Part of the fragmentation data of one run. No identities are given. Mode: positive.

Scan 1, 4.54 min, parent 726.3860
726.3909=100
541.2778=24
344.1755=15
416.1985=13
601.2960=13
147.0444=13
343.1687=11
585.6873=9
211.1234=8
397.1165=8
409.2136=8
481.9577=7
542.2963=7
674.9823=7

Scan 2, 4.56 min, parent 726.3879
726.3907=100
309.1255=21
344.1698=15
398.2029=12
541.2939=12
416.1987=11
275.1697=10
601.3156=9
343.1700=9
543.2932=8
311.1454=8
583.2716=7
342.1624=7
198.0510=7

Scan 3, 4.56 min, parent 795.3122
147.0452=100
367.1159=63
795.3131=42
631.2639=26
335.0974=22
368.1244=21
177.0585=18
336.0983=14
307.0894=12
265.1585=11
230.1916=10
317.0832=10
665.6849=9
167.0736=9

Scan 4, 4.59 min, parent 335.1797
175.1492=100
127.0452=93
160.9731=83
225.1727=83
249.0126=78
312.9423=71
269.0551=68
307.6703=61
314.8899=61
215.1023=56
268.1214=56
326.1448=56
206.0498=54
325.1079=54

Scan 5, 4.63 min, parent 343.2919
240.2339=100
241.2361=41
299.6944=13
341.2557=12
107.0816=12
341.2001=12
184.1267=11
131.0009=11
267.0397=11
196.9407=10
248.1156=10
83.0890=9
293.0276=9
233.0678=9

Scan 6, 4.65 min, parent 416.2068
416.2014=100
371.1372=58
83.0877=34
414.2308=32
253.1985=28
119.0836=27
342.1153=27
159.1159=26
399.3254=24
388.9440=22
385.1549=22
232.0953=21
405.9215=21
243.0961=20

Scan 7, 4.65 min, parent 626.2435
623.0341=100
624.0391=15
177.0561=15
541.0095=13
147.0431=10
594.3326=8
245.9370=7
414.9725=6
461.4955=6
274.1882=6
477.0027=6
477.9959=6
351.9597=6
367.1213=6

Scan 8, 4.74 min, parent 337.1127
326.1599=100
318.1611=71
180.1024=68
311.1931=36
212.9747=34
227.1002=28
270.1149=28
254.1551=27
305.1476=26
318.6617=26
277.2133=25
125.0646=20
291.1180=20
190.0845=19

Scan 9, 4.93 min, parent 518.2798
495.2617=100
413.2398=64
449.2560=43
431.2489=40
467.2707=23
450.2591=23
493.2539=15
432.2538=14
414.2404=10
496.2625=10
513.2746=10
396.2264=9
486.2685=9
465.2621=9

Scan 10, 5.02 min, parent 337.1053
337.1053=100
264.0305=11
295.1045=9
320.7129=8
242.0466=7
300.1586=7
335.1772=7
119.0866=6
227.0790=6
150.0656=6
218.9973=6
228.0664=6
331.1835=6
218.9640=6

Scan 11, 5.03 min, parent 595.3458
595.3486=100
345.1866=48
470.2672=45
471.2664=26
285.1636=14
344.1704=12
593.3329=11
533.1910=11
264.9693=10
162.0625=9
178.1225=9
86.8842=8
482.5795=8
549.3210=7

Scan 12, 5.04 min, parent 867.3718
453.1688=100
454.1698=21
455.1692=11
437.1850=6

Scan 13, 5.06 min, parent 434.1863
119.0855=100
135.0809=55
367.1478=50
415.2162=47
300.1143=24
281.1420=17
416.2155=13
417.2266=11
303.1214=10
120.0881=8
278.1222=7
254.0855=6
358.6727=6
415.3498=5

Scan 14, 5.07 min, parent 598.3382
208.0615=100
162.0557=55
355.2672=35
595.3470=28
190.0520=20
596.3524=15
470.2621=12
345.1806=11
356.2623=9
209.0689=8
437.1944=6
471.2711=6
126.0945=5
191.0535=4

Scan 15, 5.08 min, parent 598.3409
208.0614=100
162.0568=27
595.3531=21
596.3503=21
355.2662=19
209.0651=15
190.0514=12
470.2653=10
345.1814=9
356.2691=7
355.2271=5
341.3082=5
146.0585=4
562.3201=4

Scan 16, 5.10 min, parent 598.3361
208.0619=100
595.3495=59
355.2621=45
190.0518=36
596.3570=32
470.2623=26
345.1829=26
162.0545=23
209.0648=22
471.2684=8
180.1035=8
346.1914=7
146.0637=7
595.2836=7

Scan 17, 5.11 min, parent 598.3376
208.0604=100
162.0557=41
595.3487=27
355.2635=23
190.0507=16
209.0631=14
596.3489=9
356.2688=7
470.2596=7
562.3210=5
345.1805=5
163.0576=4
471.2676=3

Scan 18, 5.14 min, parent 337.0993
335.2151=100
326.1640=88
255.8573=83
301.9759=83
324.1096=76
279.9865=71
296.1262=71
324.0698=71
319.1993=64
260.9288=62
180.1040=60
287.1018=60
330.7806=60
216.1882=57

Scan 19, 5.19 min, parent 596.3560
470.2654=100
596.3567=97
345.1808=84
471.2705=41
344.1788=23
593.3384=22
208.0605=19
547.4278=17
593.2921=17
347.1842=15
470.1536=14
334.6972=14
573.7718=14
166.0857=14

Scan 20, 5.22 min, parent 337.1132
282.9519=100
144.0995=97
265.1315=86
245.1328=83
324.6856=83
151.0413=80
321.2208=80
267.2878=77
154.8896=69
312.1616=69
250.1535=66
251.9248=63
271.2079=63
314.1464=63

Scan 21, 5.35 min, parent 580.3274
208.0624=100
162.0560=89
192.0648=30
190.0522=29
355.2597=27
146.0602=25
209.0619=17
564.3305=15
174.0551=14
373.2871=14
163.0617=12
189.1638=12
353.8016=11
274.1866=11

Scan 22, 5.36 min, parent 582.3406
192.0667=100
146.0589=43
355.2657=41
208.0586=26
162.0578=21
174.0539=18
580.3290=13
373.2723=11
190.0490=10
506.7881=10
255.2128=9
199.1534=8
224.0483=8
564.3170=7

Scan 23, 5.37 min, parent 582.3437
192.0658=100
355.2594=27
174.0541=17
146.0610=15
193.0684=13
357.2801=10
582.3437=7
356.2729=7
147.0662=6
208.0622=6
267.7415=6
358.2918=5
162.0541=5
191.0570=5

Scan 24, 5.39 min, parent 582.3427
192.0667=100
355.2635=43
146.0607=38
174.0584=16
175.0569=10
194.0718=9
147.0630=8
373.2747=7
546.3671=7
356.2693=7
580.3368=6
459.3357=5
397.3762=5
188.1055=5

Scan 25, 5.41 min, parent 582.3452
192.0683=100
355.2660=61
146.0621=30
174.0545=23
193.0677=10
213.1644=9
518.9595=9
161.1336=8
192.0235=8
356.2621=8
331.2138=7
208.0650=7
373.2738=7
126.1019=7

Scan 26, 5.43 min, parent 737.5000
737.5034=100
184.0753=4
183.1195=3
446.5143=3
374.0633=3
128.9592=2
454.2727=2
735.5776=2
565.2031=2
196.1206=2
261.1106=2
205.0881=2
126.9497=2
138.0939=2

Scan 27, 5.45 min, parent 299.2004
282.2787=100
252.2697=33
287.6939=27
137.1314=20
288.1983=15
95.0904=15
282.2482=13
250.1777=13
249.1795=12
235.1815=10
99.1066=9
249.1050=8
164.0791=8
121.1026=7

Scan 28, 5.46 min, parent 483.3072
483.3084=100
149.0980=15
439.0703=10
266.1215=9
330.3372=9
456.3692=8
150.0985=8
309.2962=8
162.1105=8
211.0700=8
361.0351=8
439.4052=8
184.0742=8
193.0009=8

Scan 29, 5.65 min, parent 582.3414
146.0612=100
208.0605=100
190.0516=53
357.2834=16
219.0237=14
136.9231=13
203.1793=11
580.3547=11
162.0576=10
533.4858=10
318.9147=10
357.2370=10
453.2201=10
147.0603=9

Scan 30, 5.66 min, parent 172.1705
172.1720=100
150.0106=13
83.0807=9
160.9816=9
81.0612=8
130.1599=8
149.9112=8
87.0318=7
131.9281=7
147.9488=7
84.0794=6
164.0421=6
130.0612=6
97.0985=5

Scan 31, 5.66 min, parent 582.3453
208.0610=100
162.0555=51
190.0528=21
357.2794=15
209.0605=10
146.0614=8
358.2878=5
564.3307=4
565.3307=4
191.0555=4

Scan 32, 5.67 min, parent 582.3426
208.0613=100
162.0554=43
190.0519=13
209.0641=9
357.2823=8
358.2880=6
163.0580=5

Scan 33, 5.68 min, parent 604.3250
604.3289=100
230.0401=70
341.3065=37
557.2924=14
231.0435=13
397.2686=12
464.8794=12
584.3041=10
295.1214=10
587.8510=10
338.7095=9
510.2410=9
338.0287=9
199.1127=8

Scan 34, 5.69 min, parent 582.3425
208.0612=100
162.0560=40
190.0503=16
209.0636=11
357.2820=10
358.2838=5
564.3317=3

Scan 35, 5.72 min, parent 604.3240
604.3210=100
230.0433=77
397.2690=22
231.0445=15
208.0602=11
341.3127=10
588.3419=7
158.9641=6
282.0251=6
432.7989=6
261.1868=6
559.0044=6
369.2545=6
176.0784=5

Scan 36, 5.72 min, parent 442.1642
299.2602=100
300.2642=27
440.2804=27
396.1236=13
379.2248=12
268.2626=10
422.2725=9
155.0107=9
296.0907=8
198.0529=6
301.2636=6
368.1302=6
239.0613=5
266.0610=5

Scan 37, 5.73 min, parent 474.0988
454.0882=100
346.0349=70
456.0870=60
348.0293=60
474.0970=50
458.0834=37
472.0984=36
455.0949=35
457.0889=33
327.0829=31
347.0368=22
349.0412=22
276.0964=18
291.1086=17

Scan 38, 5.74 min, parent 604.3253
230.0433=100
604.3255=74
169.0417=14
522.2614=13
341.3027=12
539.2722=11
172.9359=11
579.3151=10
256.1496=10
464.0766=10
154.9305=10
484.0583=10
317.0671=9
425.2887=9

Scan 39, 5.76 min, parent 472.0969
454.0866=100
346.0324=81
456.0910=61
472.1010=44
276.0948=38
348.0368=22
455.1000=20
327.0877=19
383.0108=14
291.1045=13
277.0921=13
329.0838=12
347.0430=11
313.2731=11

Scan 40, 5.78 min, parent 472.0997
454.0913=100
456.0902=80
346.0315=75
348.0262=53
455.0943=42
327.0838=40
472.0958=34
276.0990=22
340.0863=21
457.0829=17
363.0606=16
329.0768=15
328.0708=14
347.0320=13

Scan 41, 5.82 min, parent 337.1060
337.1032=100
326.6644=11
307.1155=10
335.2964=8
179.0394=7
324.7195=7
153.0544=6
165.0613=6
234.9155=6
135.0834=6
277.1347=6
317.1898=6
273.1658=5
308.8934=5

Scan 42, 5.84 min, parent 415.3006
415.3058=100
121.0992=14
128.1153=13
385.0860=11
277.1083=11
173.0471=11
313.2065=11
381.3528=10
190.8774=9
367.7020=9
126.0932=8
104.1078=8
192.1254=8
349.1663=8

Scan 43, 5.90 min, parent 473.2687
433.2343=100
456.0867=96
454.0885=83
346.0308=38
457.0905=33
455.0923=29
195.0012=26
276.0928=26
313.2735=25
329.0781=25
347.0332=22
348.0369=20
473.2684=19
291.0976=15

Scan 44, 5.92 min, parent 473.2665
456.0884=100
454.0900=100
433.2350=77
346.0342=53
313.2779=43
455.0991=42
348.0323=41
327.0830=32
276.0934=27
457.0969=25
458.0893=24
299.2644=22
442.7457=22
347.0405=15

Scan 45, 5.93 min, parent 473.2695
456.0877=100
454.0862=83
433.2331=72
346.0330=63
455.0908=63
458.0872=51
276.0911=41
340.0916=34
348.0267=30
313.2759=28
327.0861=25
449.1938=21
362.0427=20
299.2614=20

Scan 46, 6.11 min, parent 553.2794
553.2811=100
447.2264=13
551.2639=13
435.2187=12
523.2799=11
449.2251=11
270.9966=10
313.2715=10
210.9655=10
450.2358=9
492.2237=9
519.2678=9
416.0464=9
511.3283=9

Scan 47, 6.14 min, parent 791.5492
451.2743=100
433.2639=56
791.5537=50
415.2544=24
452.2747=23
434.2716=11
397.2422=10
184.0751=9
416.2558=6
435.2635=5
453.2774=5
359.2943=4
469.2793=4
398.2494=3

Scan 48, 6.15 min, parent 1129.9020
359.2956=100
753.6060=39
360.2993=34
754.6067=24
341.2847=13
735.5898=10
323.2758=6
755.6088=6
361.3041=6
149.1342=5
249.1865=5
263.2047=5
209.1537=5
135.1164=5

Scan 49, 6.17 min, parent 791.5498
451.2728=100
791.5485=78
433.2619=58
184.0744=39
415.2501=35
452.2784=29
434.2727=29
397.2433=14
455.2690=11
306.1213=10
745.4280=9
789.5180=8
502.8710=8
555.3745=8

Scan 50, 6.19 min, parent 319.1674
319.1714=100
97.0682=8
247.1582=8
299.0888=8
309.6711=8
129.1272=8
280.2585=8
299.1688=8
163.1355=7
273.0235=7
276.2085=7
317.1853=7
233.0414=6
236.0135=6

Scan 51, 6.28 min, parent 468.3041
327.2908=100
450.2956=37
328.2931=28
299.2574=25
297.2998=12
466.3138=11
155.0130=11
272.2293=10
375.2359=9
296.2921=8
329.3037=8
299.8835=8
407.2436=8
395.0595=7

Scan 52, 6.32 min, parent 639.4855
339.2220=100
357.2317=89
639.4877=77
375.2424=41
358.2346=26
340.2257=25
321.2109=16
376.2505=9
322.2124=5
341.2305=3

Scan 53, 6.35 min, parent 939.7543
639.4861=100
357.2321=60
339.2242=39
640.4930=35
375.2455=20
641.4906=12
345.2361=12
358.2369=7
321.2144=7
340.2197=7
639.4195=4
376.2502=4
643.4946=4
639.3531=3

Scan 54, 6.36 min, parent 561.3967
561.3934=100
449.1168=6
279.2658=4
337.2049=4
251.0176=4
523.3016=4
338.1495=4
490.2161=4
313.6909=4
93.0663=3
250.0314=3
439.1589=3
495.0565=3
536.2776=3

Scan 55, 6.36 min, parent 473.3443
473.3474=100
299.2592=20
471.3097=8
357.2338=8
300.2635=5
461.7235=4
453.2677=4
248.2479=4
423.7457=4
269.1897=4
358.2358=3
258.0363=3
263.1084=3
407.2021=3

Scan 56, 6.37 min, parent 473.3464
473.3437=100
300.2603=11
299.2578=11
463.1911=4
387.9464=4
155.0139=4
307.9134=4
156.8869=3
379.2343=3
396.7827=3
415.1553=3
431.3757=3
441.3257=3
425.2806=3

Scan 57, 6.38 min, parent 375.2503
375.2542=100
352.0700=11
167.0440=11
356.0110=9
330.8051=8
163.1127=8
234.0942=8
209.1555=7
323.0705=7
314.1687=7
177.0854=6
304.7096=6
358.0972=6
355.2248=6

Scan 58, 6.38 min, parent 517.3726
517.3690=100
177.0038=6
184.0719=5
514.3567=5
89.0647=5
447.2404=5
197.9739=5
281.9662=4
457.1198=4
357.2468=4
418.8891=4
289.0108=4
355.1064=4
189.1653=4

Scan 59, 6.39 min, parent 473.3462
473.3492=100
299.2492=29
435.1417=14
471.3542=11
373.2251=10
146.1208=10
135.1148=8
189.0136=7
287.1007=7
431.3080=7
233.1822=7
363.2797=7
197.9905=7
117.0790=7

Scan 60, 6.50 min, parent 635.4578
355.2166=100
635.4577=87
373.2279=69
337.2071=31
356.2182=20
337.1063=19
374.2323=15
321.2375=6
338.2073=5
343.2345=4
355.1693=4
338.1089=3

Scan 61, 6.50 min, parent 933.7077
635.4567=100
355.2178=58
636.4608=39
373.2270=39
343.2220=32
337.2039=16
356.2191=10
374.2325=9
637.4622=8
338.2109=5
344.2271=3

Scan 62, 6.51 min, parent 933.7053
635.4565=100
355.2162=40
636.4585=37
373.2279=31
343.2220=20
356.2215=11
637.4601=10
337.2067=8
374.2310=4
338.2091=3

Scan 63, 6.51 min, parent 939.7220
343.2225=100
641.4714=25
344.2279=19
642.4818=11
355.2168=11
635.4636=8
636.4631=6
637.4693=6
638.4581=5
356.2217=4
375.2382=4
374.2340=4

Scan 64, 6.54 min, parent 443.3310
443.3313=100
299.2623=19
165.0915=14
441.2533=12
125.1305=10
425.3106=9
393.7609=9
189.1316=8
355.2146=8
374.2234=8
140.0042=8
173.0053=8
241.1932=7
404.8081=7

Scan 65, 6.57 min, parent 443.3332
443.3348=100
165.0927=32
441.3313=19
353.0420=10
320.2660=10
100.1027=9
106.0483=9
241.9525=9
283.1013=8
246.2307=8
429.3481=8
165.1301=8
328.1816=8
441.3815=8

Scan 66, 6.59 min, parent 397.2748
397.2725=100
366.3121=27
355.7032=20
379.3398=18
181.1190=18
340.2178=18
323.1543=17
160.0701=16
145.1007=16
119.0826=15
145.1334=15
338.2458=15
395.2885=14
159.0496=14

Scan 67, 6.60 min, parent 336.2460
336.2415=100
334.1626=68
299.1895=62
112.0304=59
317.1951=55
223.0576=41
224.1388=41
149.0120=40
300.1047=30
258.1110=28
121.0336=26
99.0201=23
165.0354=23
167.0259=22

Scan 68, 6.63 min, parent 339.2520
337.1026=100
339.2498=77
133.9367=9
133.0995=8
147.0426=8
279.1898=8
271.8670=8
204.1001=7
297.1371=6
337.0005=6
133.0628=6
302.2102=6
321.2121=5
148.0478=5

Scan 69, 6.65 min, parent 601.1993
599.2010=100
601.1975=51
571.2020=37
469.1385=25
573.2131=24
498.1741=18
570.1609=18
472.1367=18
573.1668=16
574.2100=15
470.1480=13
572.2092=13
575.2029=12
499.1812=12

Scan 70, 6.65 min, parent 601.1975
599.2000=100
601.1982=64
571.2014=28
469.1359=22
470.1417=21
573.2086=20
471.1382=16
472.1374=15
473.1343=11
572.1980=10
575.1989=10
570.1651=9
499.1800=8
572.1613=8

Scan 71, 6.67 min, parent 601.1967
599.1985=100
601.1974=69
469.1359=27
571.2045=25
471.1372=17
573.1987=17
470.1443=17
572.2076=15
473.1371=13
574.2050=13
484.1589=12
472.1374=11
575.1991=10
483.1510=10

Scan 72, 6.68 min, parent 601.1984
599.1992=100
601.1977=66
571.2092=27
469.1350=17
573.2010=16
570.1614=12
572.2091=12
575.1996=12
471.1379=11
472.1446=10
473.1327=10
574.2026=9
474.1406=9
470.1406=8

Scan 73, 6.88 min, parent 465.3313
465.3374=100
301.0609=10
294.3058=10
447.8553=9
454.1172=8
446.7454=8
447.3320=8
293.1335=7
427.1270=7
312.2742=7
341.2928=7
463.2802=7
123.0407=7
292.2971=7

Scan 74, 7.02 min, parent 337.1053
337.1068=100
125.1368=6
335.2589=6
109.1011=5
97.1010=5
170.1532=5
184.0770=5
221.0034=4
294.0790=4
173.0842=4
195.2072=4
254.2540=4
255.0804=4
137.1363=3

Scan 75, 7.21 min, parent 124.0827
119.9598=100
107.0572=80

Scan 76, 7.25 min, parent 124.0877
124.0874=100
115.9631=5

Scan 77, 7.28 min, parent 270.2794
270.2823=100
116.1225=9
209.1948=9
142.0817=9
80.9448=8
84.0907=8
241.0845=8
111.0856=7
99.0816=7
158.1537=7
189.1182=7
119.0848=6
209.0625=6
129.0758=5

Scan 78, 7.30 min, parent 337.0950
306.2701=100
80.9473=76
335.2886=69
165.0954=56
90.9774=53
169.0314=49
172.9998=49
189.0061=47
269.1000=46
335.2578=46
121.1069=41
138.0935=37
213.0461=36
264.2744=36

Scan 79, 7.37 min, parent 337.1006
337.1051=100
332.2191=8
262.8292=7
335.0564=6
218.9613=6
255.7123=6
237.1443=5
332.9090=5
253.0030=5
268.2631=5
104.9994=5
146.0964=5
154.1230=4

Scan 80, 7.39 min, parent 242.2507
120.0792=100
85.1020=85
83.0832=82
177.0530=79
181.1774=56
184.8875=51
199.0013=51

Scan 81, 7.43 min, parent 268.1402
268.1407=100
238.1293=66
259.1315=18
217.1304=17
202.1016=10
225.1403=9
224.1100=9
233.1373=9
136.0620=7
259.1017=7
239.1317=7
197.1093=6
244.0138=6
188.0898=6

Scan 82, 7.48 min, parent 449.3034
449.3020=100
447.3102=3
151.0795=3
299.2425=3
149.0932=2
429.3303=2
191.1094=2
372.8605=2
312.2155=2
293.2751=2
447.2043=1
312.1611=1
295.0195=1
313.2830=1

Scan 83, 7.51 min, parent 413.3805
149.0978=100
413.3750=29
150.0993=9
411.2767=7
329.1793=7
273.2641=6
411.1907=6
217.0390=5
84.0801=5
206.0115=4
272.2077=4
278.8823=4
231.9910=4
411.3688=4

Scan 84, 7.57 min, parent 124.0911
117.1225=100
106.0737=64

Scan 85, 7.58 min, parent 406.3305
406.3284=100
360.3239=23
361.3283=15
264.2681=11
357.2308=9
184.0695=8
90.9781=8
398.3242=7
323.0402=7
137.1207=7
191.0998=6
373.1935=6
348.1481=5
337.0989=5

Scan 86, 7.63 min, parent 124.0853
124.0880=100
116.9756=5
94.0682=5
83.0592=3

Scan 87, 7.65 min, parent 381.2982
381.2959=100
341.1794=17
189.0070=13
339.1819=12
379.1653=9
164.9991=9
140.9812=8
205.0129=7
269.1011=6
179.0865=6
359.1601=5
297.1164=5
307.2198=5
370.7425=5

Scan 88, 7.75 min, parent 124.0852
124.0869=100
83.0614=8
116.9742=3

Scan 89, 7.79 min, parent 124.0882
124.0877=100
82.0676=3

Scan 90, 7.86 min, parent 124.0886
124.0872=100
113.9657=3
116.9699=3

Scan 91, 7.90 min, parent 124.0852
124.0877=100
115.9632=5
116.9721=3

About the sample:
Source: Homo sapiens
Instrument: impact
Study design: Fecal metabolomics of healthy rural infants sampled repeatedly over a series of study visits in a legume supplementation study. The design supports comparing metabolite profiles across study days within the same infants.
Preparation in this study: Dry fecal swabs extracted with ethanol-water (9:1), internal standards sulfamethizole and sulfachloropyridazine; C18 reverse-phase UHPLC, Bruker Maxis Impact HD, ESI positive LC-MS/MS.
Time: day 0
Material: feces
Clinical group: healthy
Method: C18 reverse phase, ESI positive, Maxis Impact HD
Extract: ethanol-water (9:1)
Title: Malawi Legume Study
Tags: Stool, metabolomics
Accession: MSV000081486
